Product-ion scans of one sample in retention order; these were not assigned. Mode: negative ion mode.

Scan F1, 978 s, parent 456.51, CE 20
[416.93,999]
[396.94,930]
[436.91,688]
[376.98,598]
[333.01,425]
[312.99,404]
[356.97,397]
[456.21,342]
[336.95,308]
[323.09,301]
[352.95,276]
[329.01,269]
[317.02,249]
[308.98,225]
[388.97,180]
[348.90,173]
[358.99,155]
[393.05,152]
[330.99,149]
[368.94,149]
[350.93,145]
[410.30,135]
[340.95,124]
[395.90,114]
[273.01,111]
[321.02,111]
[268.98,104]
[303.20,104]

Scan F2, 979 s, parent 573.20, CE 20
[572.91,999]
[552.93,511]
[512.94,442]
[388.92,333]
[532.91,324]
[340.96,319]
[348.98,296]
[408.91,276]
[472.90,264]
[368.97,261]
[492.87,250]
[317.04,212]
[428.91,178]
[432.91,172]
[453.04,172]
[386.97,169]
[448.88,164]
[321.06,146]
[345.04,141]
[412.94,141]
[328.98,138]
[405.16,138]
[468.93,135]
[426.95,132]
[424.90,129]
[488.92,126]
[378.99,115]
[446.91,112]

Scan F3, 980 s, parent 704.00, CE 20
[703.95,999]
[643.96,455]
[683.86,410]
[523.99,360]
[583.86,305]
[603.86,285]
[374.06,270]
[663.84,265]
[563.91,260]
[623.96,200]
[389.95,190]
[455.94,180]
[439.92,175]
[452.05,175]
[501.91,165]
[466.32,160]
[412.04,155]
[433.91,155]
[415.87,150]
[477.89,150]
[483.94,140]
[515.84,140]
[544.06,140]
[557.86,140]
[467.95,135]
[471.92,135]
[479.89,135]
[346.09,130]

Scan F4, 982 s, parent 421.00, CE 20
[420.94,999]
[380.93,462]
[340.98,454]
[400.93,418]
[361.00,383]
[320.97,230]
[314.99,125]
[313.03,118]
[316.96,118]
[332.94,109]
[228.96,76]
[276.98,69]
[352.96,64]
[335.05,59]
[300.97,58]
[372.95,54]
[392.97,46]
[113.05,40]
[153.05,40]
[187.00,40]
[227.10,36]
[292.96,36]
[336.95,36]
[358.87,35]
[211.03,33]
[277.24,33]
[280.95,33]
[296.95,33]

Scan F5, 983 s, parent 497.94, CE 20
[497.90,999]
[477.92,652]
[437.95,603]
[417.93,465]
[457.93,454]
[377.97,340]
[314.00,298]
[498.21,298]
[325.18,281]
[393.90,274]
[397.94,232]
[398.10,201]
[337.95,177]
[357.94,173]
[331.98,163]
[389.98,156]
[387.95,153]
[334.00,146]
[351.96,146]
[413.94,142]
[410.55,135]
[307.98,132]
[353.92,132]
[409.96,132]
[330.06,111]
[411.92,108]
[371.92,97]
[433.86,94]

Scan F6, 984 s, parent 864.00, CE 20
[679.94,999]
[803.91,904]
[519.83,833]
[843.85,785]
[763.80,738]
[863.93,738]
[330.90,714]
[553.90,714]
[683.82,714]
[472.88,642]
[663.85,642]
[437.87,619]
[327.00,571]
[513.94,523]
[569.95,500]
[761.85,500]
[443.95,428]
[551.91,428]
[734.05,428]
[565.88,404]
[719.93,404]
[823.81,404]
[451.99,357]
[577.85,357]
[696.86,357]
[594.88,333]
[619.81,333]
[690.93,333]

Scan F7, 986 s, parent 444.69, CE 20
[444.89,999]
[384.91,471]
[404.94,406]
[424.93,341]
[300.98,295]
[364.94,257]
[345.01,211]
[378.98,209]
[320.97,159]
[318.98,156]
[357.06,154]
[361.00,125]
[317.04,120]
[338.94,115]
[340.99,106]
[376.96,91]
[334.91,82]
[380.90,82]
[396.97,79]
[309.04,72]
[298.93,55]
[281.06,50]
[358.90,50]
[249.04,48]
[305.00,48]
[205.13,43]
[343.08,41]
[263.05,38]

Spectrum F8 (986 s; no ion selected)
[405.60,999]
[756.60,999]

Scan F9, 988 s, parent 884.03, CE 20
[883.85,999]
[723.84,770]
[663.90,753]
[823.89,672]
[377.05,639]
[310.15,590]
[331.02,491]
[333.16,426]
[502.88,426]
[597.79,426]
[600.83,426]
[510.08,393]
[509.19,377]
[659.88,377]
[763.79,377]
[589.85,360]
[654.80,360]
[679.83,360]
[719.81,360]
[380.95,344]
[508.90,328]
[529.92,328]
[599.84,328]
[438.82,311]
[354.17,295]
[370.10,295]
[373.09,295]
[467.97,295]

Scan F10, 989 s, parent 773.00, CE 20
[772.81,999]
[508.89,620]
[752.84,536]
[488.92,515]
[652.85,494]
[548.91,473]
[420.95,452]
[409.43,410]
[504.93,358]
[468.90,347]
[319.04,315]
[510.90,305]
[528.85,305]
[562.96,305]
[329.00,294]
[628.84,294]
[516.92,273]
[568.91,273]
[324.99,252]
[338.99,252]
[456.94,252]
[732.89,252]
[500.93,242]
[506.89,242]
[606.93,242]
[624.88,242]
[588.82,231]
[672.85,231]

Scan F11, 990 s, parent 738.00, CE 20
[737.90,999]
[328.99,767]
[717.89,767]
[657.94,695]
[617.82,670]
[449.91,524]
[346.02,500]
[400.04,463]
[489.94,439]
[591.80,402]
[629.91,402]
[637.85,402]
[527.87,390]
[573.83,390]
[397.92,378]
[613.92,378]
[678.00,366]
[509.86,353]
[425.95,329]
[376.09,305]
[406.03,305]
[421.90,292]
[593.93,292]
[392.01,280]
[395.89,280]
[443.93,268]
[477.92,268]
[314.05,256]

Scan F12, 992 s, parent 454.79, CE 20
[454.93,999]
[311.00,467]
[394.91,455]
[330.98,429]
[414.93,427]
[434.91,385]
[374.95,324]
[350.96,213]
[346.93,209]
[354.98,188]
[306.99,178]
[370.95,115]
[324.94,106]
[409.17,101]
[328.98,98]
[305.05,94]
[223.16,89]
[335.00,80]
[290.99,77]
[359.17,75]
[314.99,70]
[298.99,68]
[435.46,68]
[319.00,66]
[411.24,63]
[366.95,61]
[348.98,59]
[390.86,59]

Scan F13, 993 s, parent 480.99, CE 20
[480.92,999]
[440.89,700]
[420.94,553]
[356.99,427]
[460.89,420]
[380.96,362]
[317.03,360]
[481.36,343]
[400.96,310]
[336.98,259]
[360.95,259]
[352.92,229]
[374.94,173]
[334.94,170]
[340.97,156]
[308.95,154]
[312.96,145]
[307.01,138]
[393.00,119]
[331.05,105]
[412.92,103]
[303.14,98]
[304.97,98]
[376.90,98]
[315.01,82]
[321.05,82]
[354.91,82]
[396.91,82]

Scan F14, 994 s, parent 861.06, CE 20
[860.84,999]
[800.49,735]
[740.93,725]
[505.00,685]
[760.90,676]
[840.82,529]
[800.80,519]
[424.93,480]
[780.81,480]
[820.87,450]
[676.93,421]
[616.81,411]
[700.92,401]
[574.89,392]
[503.08,382]
[514.88,372]
[380.95,353]
[656.90,353]
[680.84,353]
[720.88,353]
[587.04,343]
[522.83,333]
[444.95,323]
[546.90,313]
[596.91,313]
[572.91,304]
[696.90,294]
[436.91,274]

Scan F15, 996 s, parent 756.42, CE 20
[696.92,999]
[636.88,736]
[458.94,610]
[572.96,610]
[596.94,583]
[675.89,527]
[464.98,513]
[447.94,500]
[480.89,500]
[716.95,500]
[536.85,458]
[736.85,458]
[656.78,444]
[399.08,430]
[442.95,416]
[462.05,416]
[575.91,402]
[353.05,388]
[418.97,388]
[368.85,375]
[471.95,375]
[676.83,375]
[735.91,375]
[374.88,361]
[522.95,333]
[695.90,319]
[313.01,291]
[537.85,291]

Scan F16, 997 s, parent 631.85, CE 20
[631.91,999]
[611.90,379]
[571.89,348]
[451.94,251]
[511.99,205]
[551.95,200]
[387.85,195]
[427.88,190]
[360.03,169]
[445.93,164]
[407.95,143]
[435.92,143]
[463.89,143]
[367.98,133]
[447.91,133]
[487.94,123]
[399.92,118]
[355.96,113]
[396.09,113]
[431.97,113]
[446.98,113]
[455.95,113]
[527.86,113]
[591.92,108]
[485.85,102]
[552.13,102]
[372.01,97]
[418.01,97]

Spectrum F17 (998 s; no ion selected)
[428.67,999]
[452.43,925]
[422.20,148]
[531.80,148]

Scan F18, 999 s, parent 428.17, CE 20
[427.95,999]
[367.97,360]
[407.93,346]
[387.95,253]
[327.99,228]
[348.02,188]
[304.03,161]
[339.97,127]
[307.99,121]
[299.97,112]
[324.00,110]
[301.96,85]
[344.06,75]
[305.06,68]
[319.99,65]
[310.07,56]
[379.89,54]
[301.12,53]
[324.54,52]
[243.97,50]
[359.92,50]
[298.05,41]
[208.04,38]
[256.98,38]
[348.29,38]
[238.05,37]
[251.91,37]
[283.94,37]

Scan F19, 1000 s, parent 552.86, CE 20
[552.90,999]
[532.90,579]
[512.94,456]
[472.89,395]
[408.93,375]
[492.90,375]
[452.92,361]
[432.91,325]
[364.99,305]
[428.93,271]
[367.03,243]
[388.95,243]
[348.96,232]
[302.96,204]
[392.90,199]
[369.00,179]
[380.91,165]
[412.93,162]
[337.02,151]
[448.94,151]
[372.94,145]
[384.93,134]
[321.04,129]
[386.92,129]
[524.89,123]
[552.49,123]
[426.86,120]
[360.97,118]

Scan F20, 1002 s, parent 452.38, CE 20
[452.00,999]
[392.97,906]
[432.93,575]
[412.89,488]
[406.22,482]
[373.01,453]
[391.99,430]
[371.97,424]
[411.90,337]
[328.99,320]
[308.98,314]
[352.96,273]
[308.02,244]
[366.92,244]
[346.96,226]
[431.91,203]
[348.98,197]
[287.95,192]
[344.97,192]
[332.00,180]
[368.95,174]
[352.03,168]
[317.07,163]
[304.94,151]
[336.00,151]
[367.93,145]
[406.90,134]
[385.96,128]

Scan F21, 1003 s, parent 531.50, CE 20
[531.82,999]
[328.09,413]
[511.95,393]
[451.92,379]
[491.94,351]
[471.83,331]
[473.20,324]
[368.00,296]
[431.87,269]
[364.87,214]
[301.00,200]
[430.95,200]
[410.89,193]
[366.00,186]
[386.05,186]
[405.93,186]
[357.02,172]
[450.91,172]
[470.98,172]
[510.90,172]
[411.97,158]
[337.91,152]
[491.03,152]
[322.92,145]
[404.00,145]
[381.90,138]
[304.92,124]
[351.92,124]

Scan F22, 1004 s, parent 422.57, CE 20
[422.94,999]
[299.01,538]
[402.92,485]
[382.93,477]
[342.96,330]
[362.99,256]
[317.00,234]
[318.96,216]
[334.95,144]
[278.98,136]
[323.03,133]
[422.22,122]
[355.07,117]
[315.00,112]
[338.99,99]
[302.96,85]
[299.55,84]
[274.96,80]
[287.05,62]
[251.00,54]
[277.00,47]
[319.35,46]
[359.00,46]
[297.08,44]
[323.64,44]
[237.09,43]
[255.01,43]
[213.18,39]

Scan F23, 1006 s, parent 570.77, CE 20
[570.90,999]
[550.89,356]
[510.94,340]
[470.92,310]
[530.89,279]
[490.90,274]
[450.90,261]
[406.91,260]
[367.00,222]
[347.00,212]
[430.93,191]
[324.98,181]
[386.97,171]
[464.90,155]
[444.90,152]
[426.90,135]
[446.97,132]
[404.88,127]
[466.94,124]
[422.93,116]
[417.00,108]
[362.94,101]
[303.01,96]
[462.95,96]
[390.99,93]
[380.90,87]
[394.95,85]
[507.09,85]

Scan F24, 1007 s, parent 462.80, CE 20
[462.91,999]
[422.93,552]
[382.91,458]
[442.95,441]
[318.99,360]
[402.96,339]
[338.97,271]
[342.98,203]
[336.99,200]
[362.97,198]
[358.95,195]
[298.98,184]
[356.95,179]
[322.93,135]
[174.99,130]
[306.96,130]
[398.92,119]
[303.06,111]
[374.94,108]
[443.45,97]
[320.01,89]
[300.99,79]
[325.04,79]
[361.01,79]
[379.00,73]
[355.11,70]
[309.02,60]
[288.95,57]

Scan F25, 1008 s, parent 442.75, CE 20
[442.94,999]
[402.91,307]
[422.89,258]
[322.97,237]
[382.93,235]
[362.95,200]
[319.01,146]
[339.02,143]
[342.92,113]
[316.95,100]
[298.98,87]
[358.95,80]
[354.93,77]
[291.05,76]
[397.15,69]
[334.98,64]
[336.96,54]
[305.04,53]
[356.95,53]
[343.16,51]
[255.00,46]
[197.05,44]
[310.98,44]
[314.96,43]
[373.03,38]
[261.00,35]
[274.90,33]
[279.01,33]

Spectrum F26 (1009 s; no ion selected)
[442.00,999]
[498.50,500]

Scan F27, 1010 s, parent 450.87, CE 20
[450.90,999]
[306.99,433]
[410.91,335]
[390.93,330]
[430.89,312]
[370.95,296]
[326.95,243]
[330.99,240]
[346.95,233]
[286.99,191]
[350.93,186]
[342.98,96]
[301.00,87]
[405.20,83]
[299.00,72]
[267.00,69]
[305.00,67]
[367.06,65]
[362.95,61]
[317.07,58]
[352.99,58]
[341.03,56]
[321.00,54]
[322.94,52]
[324.97,45]
[345.15,45]
[310.91,43]
[365.07,41]

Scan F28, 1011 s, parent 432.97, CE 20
[432.94,999]
[412.90,436]
[372.95,409]
[392.95,374]
[306.96,313]
[309.02,262]
[172.11,237]
[352.96,212]
[328.94,165]
[332.95,144]
[214.11,141]
[405.18,140]
[348.95,117]
[288.97,99]
[304.96,97]
[312.94,95]
[327.02,83]
[324.96,79]
[344.96,73]
[269.01,64]
[394.90,59]
[266.98,50]
[310.98,50]
[315.02,49]
[368.99,48]
[242.95,45]
[249.01,45]
[364.92,45]

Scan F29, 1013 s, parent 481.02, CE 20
[480.90,999]
[420.93,690]
[440.88,587]
[460.94,480]
[316.99,385]
[400.96,370]
[481.37,309]
[381.00,297]
[357.01,267]
[332.96,259]
[341.00,236]
[392.92,175]
[376.94,172]
[336.94,164]
[312.97,153]
[354.97,149]
[318.96,133]
[360.91,130]
[314.95,126]
[273.06,122]
[220.95,114]
[374.92,111]
[334.98,103]
[338.97,99]
[331.03,92]
[307.06,84]
[352.98,80]
[229.00,72]

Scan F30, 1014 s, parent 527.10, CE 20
[526.91,999]
[466.91,410]
[506.92,388]
[373.02,225]
[426.89,223]
[402.95,218]
[446.88,216]
[527.35,216]
[382.90,208]
[362.91,204]
[312.97,187]
[386.97,176]
[398.96,161]
[333.00,159]
[323.01,150]
[486.90,148]
[302.92,146]
[487.10,144]
[378.94,136]
[318.99,125]
[420.91,123]
[314.98,117]
[310.98,115]
[342.98,115]
[483.05,114]
[355.07,112]
[326.94,110]
[380.97,104]

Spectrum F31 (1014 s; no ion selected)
[583.00,999]
[432.11,777]
[414.00,444]

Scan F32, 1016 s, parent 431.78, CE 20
[431.91,999]
[351.96,411]
[371.92,359]
[411.90,300]
[391.93,284]
[311.98,215]
[331.96,173]
[174.99,148]
[304.01,117]
[324.03,106]
[308.00,102]
[287.94,90]
[346.02,86]
[328.00,69]
[372.75,69]
[364.07,65]
[332.17,61]
[374.01,60]
[266.03,58]
[326.11,56]
[341.95,52]
[343.97,52]
[238.91,50]
[216.09,46]
[284.03,46]
[172.09,42]
[268.00,40]
[280.02,40]

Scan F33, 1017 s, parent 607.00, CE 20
[606.88,999]
[586.90,639]
[546.87,566]
[356.96,473]
[506.87,426]
[364.99,406]
[526.86,406]
[422.95,386]
[402.91,360]
[466.99,340]
[331.01,333]
[323.02,306]
[607.10,306]
[462.91,280]
[566.92,280]
[342.96,273]
[315.09,266]
[378.95,266]
[400.95,266]
[478.98,260]
[341.00,246]
[486.92,246]
[338.96,233]
[360.95,233]
[363.02,233]
[337.01,220]
[374.98,213]
[383.00,213]

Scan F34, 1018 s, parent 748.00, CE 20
[687.90,999]
[747.81,767]
[436.02,720]
[647.84,697]
[364.95,651]
[523.97,651]
[399.97,627]
[543.96,604]
[667.96,581]
[381.94,511]
[463.83,511]
[385.95,488]
[508.15,465]
[663.95,465]
[300.86,441]
[727.90,441]
[409.89,418]
[495.95,418]
[603.91,395]
[490.84,372]
[472.06,349]
[478.03,349]
[388.94,325]
[402.92,325]
[454.92,325]
[484.91,325]
[493.91,302]
[341.82,279]

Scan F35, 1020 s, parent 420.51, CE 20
[328.95,999]
[327.98,401]
[420.88,399]
[400.93,217]
[340.98,129]
[380.93,127]
[360.98,125]
[243.88,91]
[244.91,88]
[317.03,70]
[313.00,67]
[332.99,65]
[286.94,62]
[320.99,62]
[329.42,54]
[375.00,54]
[276.97,52]
[226.96,48]
[296.96,48]
[356.90,48]
[352.97,43]
[372.93,42]
[256.96,41]
[314.99,35]
[229.00,34]
[328.49,32]
[201.10,30]
[221.01,30]

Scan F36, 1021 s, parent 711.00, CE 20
[710.81,999]
[461.07,633]
[392.95,544]
[367.10,455]
[406.90,422]
[480.93,422]
[506.89,400]
[484.96,389]
[382.96,366]
[486.86,366]
[466.95,355]
[610.91,355]
[310.05,333]
[550.90,333]
[435.01,300]
[414.87,289]
[444.83,289]
[542.88,266]
[558.96,266]
[440.87,255]
[454.87,255]
[546.91,255]
[590.90,255]
[670.91,244]
[331.02,233]
[380.94,233]
[395.00,233]
[482.87,222]

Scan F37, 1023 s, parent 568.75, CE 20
[568.87,999]
[364.98,458]
[384.94,435]
[404.91,352]
[424.93,352]
[316.96,340]
[528.92,310]
[337.03,307]
[428.90,291]
[548.89,263]
[508.93,259]
[361.04,237]
[320.97,234]
[315.09,230]
[356.98,230]
[332.92,208]
[305.05,192]
[448.93,189]
[416.94,186]
[335.06,183]
[340.96,176]
[376.95,176]
[311.00,170]
[420.94,166]
[444.86,163]
[484.94,163]
[464.90,160]
[468.85,160]

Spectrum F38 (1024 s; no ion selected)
[489.18,999]
[789.08,899]

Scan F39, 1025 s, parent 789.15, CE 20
[437.19,999]
[702.36,873]
[438.18,810]
[419.15,684]
[420.17,504]
[284.19,332]
[417.15,218]
[283.25,201]
[420.84,176]
[418.15,168]
[153.03,139]
[701.35,122]
[418.79,113]
[435.03,101]
[281.20,92]
[436.24,92]
[789.35,92]
[564.76,76]
[316.88,67]
[404.86,67]
[419.65,67]
[600.91,67]
[410.92,59]
[376.93,50]
[390.86,50]
[436.86,46]
[282.29,42]
[433.01,42]

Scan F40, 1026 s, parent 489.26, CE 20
[148.03,999]
[489.63,677]
[468.91,553]
[364.98,537]
[300.97,454]
[424.90,438]
[324.93,413]
[468.69,404]
[309.00,396]
[148.99,363]
[305.04,330]
[217.02,322]
[298.93,281]
[428.90,281]
[405.02,273]
[316.96,264]
[345.00,264]
[303.02,256]
[408.93,256]
[318.98,248]
[348.92,248]
[256.97,239]
[342.97,223]
[422.70,215]
[471.00,215]
[384.88,206]
[164.99,190]
[321.00,173]

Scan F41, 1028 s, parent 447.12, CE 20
[446.88,999]
[406.80,835]
[426.79,467]
[302.93,426]
[408.80,323]
[386.93,282]
[343.08,247]
[366.91,238]
[428.80,194]
[324.90,150]
[323.00,144]
[382.88,144]
[129.05,141]
[305.00,141]
[361.00,129]
[255.00,126]
[282.96,120]
[344.94,120]
[388.98,112]
[402.88,112]
[327.00,109]
[319.00,91]
[298.88,85]
[363.00,85]
[338.92,82]
[306.91,79]
[346.94,76]
[238.95,71]

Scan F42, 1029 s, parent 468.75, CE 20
[468.91,999]
[448.80,749]
[364.79,685]
[408.88,628]
[428.86,599]
[322.96,549]
[304.98,485]
[344.94,450]
[389.05,392]
[348.92,321]
[300.91,278]
[468.71,250]
[325.03,221]
[307.05,207]
[327.15,193]
[336.95,157]
[385.00,157]
[404.88,150]
[316.89,143]
[450.67,143]
[174.97,100]
[346.81,100]
[179.00,86]
[279.00,86]
[391.06,86]
[410.78,71]
[320.90,64]
[338.90,64]

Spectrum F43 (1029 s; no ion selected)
[515.80,999]
[789.80,999]
[947.71,749]

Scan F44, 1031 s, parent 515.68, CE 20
[497.68,999]
[498.20,54]
[515.83,49]
[297.94,18]
[372.01,18]
[439.73,16]
[356.08,16]
[475.86,15]
[332.04,14]
[417.87,14]
[435.88,14]
[308.17,14]
[317.95,14]
[375.96,13]
[433.05,13]
[315.05,12]
[361.90,12]
[367.96,11]
[421.71,11]
[479.81,11]
[415.82,11]
[322.04,10]

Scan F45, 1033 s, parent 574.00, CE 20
[555.64,999]
[573.86,723]
[556.62,574]
[509.92,269]
[325.98,262]
[301.94,255]
[366.00,255]
[554.02,220]
[345.95,205]
[349.94,198]
[322.01,191]
[379.85,191]
[509.77,191]
[313.97,177]
[517.64,170]
[358.13,156]
[433.94,156]
[361.90,149]
[407.89,149]
[422.12,149]
[432.00,149]
[553.69,149]
[342.07,142]
[389.10,135]
[409.88,135]
[429.96,135]
[234.06,128]
[297.51,128]

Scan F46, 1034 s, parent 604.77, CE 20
[558.63,999]
[604.60,253]
[564.70,234]
[460.92,229]
[380.94,184]
[586.87,174]
[416.91,164]
[566.58,144]
[375.00,139]
[396.88,139]
[356.93,134]
[548.67,129]
[307.06,124]
[544.84,124]
[308.95,114]
[352.99,99]
[342.97,94]
[376.98,89]
[584.95,89]
[586.61,89]
[332.96,85]
[298.81,80]
[304.95,80]
[322.95,80]
[540.78,80]
[464.90,75]
[505.03,75]
[354.98,70]

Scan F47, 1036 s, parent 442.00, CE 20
[441.91,999]
[421.68,543]
[381.98,532]
[377.79,521]
[401.88,510]
[298.01,423]
[317.93,402]
[395.76,358]
[321.94,326]
[302.95,293]
[320.81,293]
[442.34,282]
[421.89,271]
[423.91,250]
[339.95,228]
[345.77,228]
[317.45,195]
[357.91,195]
[341.96,185]
[441.72,185]
[424.14,174]
[400.76,163]
[333.97,152]
[418.67,152]
[118.80,130]
[337.98,130]
[185.98,109]
[301.93,109]

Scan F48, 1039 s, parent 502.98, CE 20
[502.91,999]
[318.99,299]
[482.92,263]
[378.96,257]
[338.99,238]
[382.92,178]
[358.95,177]
[442.90,177]
[484.97,175]
[315.00,159]
[398.95,152]
[462.92,149]
[438.72,140]
[307.02,118]
[299.00,114]
[380.90,113]
[422.96,109]
[336.96,107]
[300.99,104]
[310.97,104]
[330.99,89]
[376.95,89]
[396.91,86]
[354.93,83]
[352.98,82]
[340.95,75]
[362.93,74]
[326.98,70]

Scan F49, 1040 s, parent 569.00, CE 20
[568.91,999]
[384.95,588]
[424.93,500]
[364.97,430]
[404.93,417]
[550.89,329]
[444.89,279]
[548.92,263]
[379.01,253]
[381.00,253]
[340.99,243]
[321.00,240]
[325.15,233]
[360.97,220]
[528.86,210]
[354.90,200]
[376.97,200]
[468.93,184]
[508.94,184]
[301.00,177]
[345.02,174]
[318.98,171]
[337.04,171]
[343.01,171]
[332.99,168]
[395.95,168]
[406.93,155]
[334.99,151]

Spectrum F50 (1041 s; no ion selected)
[758.82,999]

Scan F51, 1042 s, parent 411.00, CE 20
[410.94,999]
[390.92,487]
[287.01,180]
[306.96,166]
[370.97,166]
[350.94,142]
[346.93,124]
[322.96,111]
[303.00,107]
[251.03,97]
[331.10,97]
[153.09,90]
[267.07,83]
[356.95,83]
[194.99,76]
[411.36,73]
[310.99,62]
[365.27,62]
[246.96,55]
[373.12,55]
[313.05,52]
[330.90,52]
[299.06,48]
[371.27,48]
[262.96,45]
[193.15,41]
[342.95,41]
[391.91,38]

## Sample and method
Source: Mus musculus
Acquired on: ABI Sciex 5500 QTrap
Preparation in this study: Lens homogenized in PBS, chloroform/methanol extraction with NaCl phase separation, dried organic phase reconstituted in chloroform/methanol; reversed-phase C18 LC, negative mode on ABI Sciex 5500 QTrap (EMS with IDA, precursor scans).
Method: precursor scan 283, negative mode, C18
Time: embryonic day 18.5
Material: embryonic eye lens
Genotype: wild type
Sample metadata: sample source: Eye lens tissue
Study: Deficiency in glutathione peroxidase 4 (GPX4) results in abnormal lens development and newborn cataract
